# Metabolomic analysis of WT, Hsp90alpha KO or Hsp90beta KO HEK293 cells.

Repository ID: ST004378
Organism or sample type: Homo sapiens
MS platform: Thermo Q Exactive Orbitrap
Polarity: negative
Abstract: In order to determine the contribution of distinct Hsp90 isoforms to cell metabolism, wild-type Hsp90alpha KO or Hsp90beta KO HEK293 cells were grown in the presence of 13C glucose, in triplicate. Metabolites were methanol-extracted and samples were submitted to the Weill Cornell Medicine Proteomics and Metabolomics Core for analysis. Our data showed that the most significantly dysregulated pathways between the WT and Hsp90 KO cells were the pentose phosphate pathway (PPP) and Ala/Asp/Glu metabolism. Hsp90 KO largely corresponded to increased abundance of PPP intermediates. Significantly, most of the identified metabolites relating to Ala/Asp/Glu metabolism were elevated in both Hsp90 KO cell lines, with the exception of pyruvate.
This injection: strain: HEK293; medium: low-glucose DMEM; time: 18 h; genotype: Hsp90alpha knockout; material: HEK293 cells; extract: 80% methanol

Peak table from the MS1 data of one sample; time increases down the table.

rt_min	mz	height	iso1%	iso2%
13.79	800.161	4.4e4	-	-
13.79	169.051	4.4e4	-	-
13.79	753.098	3.5e4	-	-
13.79	851.080	3.4e4	-	-
13.81	258.052	3.8e4	-	-
13.81	393.073	3.5e4	-	-
13.81	244.985	3.4e4	-	-
13.83	156.982	3.7e5	-	-
13.83	282.963	3.0e5	-	-
13.83	248.069	2.3e5	15	-
13.83	345.985	9.8e4	-	-
13.83	278.098	9.1e4	-	-
13.83	344.039	8.6e4	-	-
13.83	284.969	3.5e4	-	-
13.86	435.065	2.3e5	16	15
13.86	154.975	1.8e5	-	-
13.86	432.055	1.1e5	-	-
13.86	254.959	1.1e5	-	-
13.86	370.979	8.7e4	-	-
13.86	343.978	6.2e4	-	-
13.86	307.955	6.1e4	-	-
13.86	342.975	5.7e4	-	-
13.86	190.000	5.5e4	-	-
13.86	375.995	4.7e4	-	-
13.86	178.015	3.7e4	-	-
13.88	376.999	4.1e5	-	-
13.88	373.989	3.8e5	-	-
13.88	328.081	1.3e5	-	-
13.88	287.921	1.3e5	-	-
13.88	404.053	1.0e5	-	-
13.88	405.931	4.7e4	-	-
13.88	91.031	4.6e4	-	-
13.88	325.072	4.0e4	-	-
13.88	252.952	4.0e4	-	-
13.90	149.009	9.7e4	-	-
13.90	130.061	8.9e4	-	-
13.90	383.950	6.7e4	-	-
13.90	284.911	5.9e4	-	-
13.90	306.024	3.9e4	-	-
13.90	189.031	3.8e4	-	-
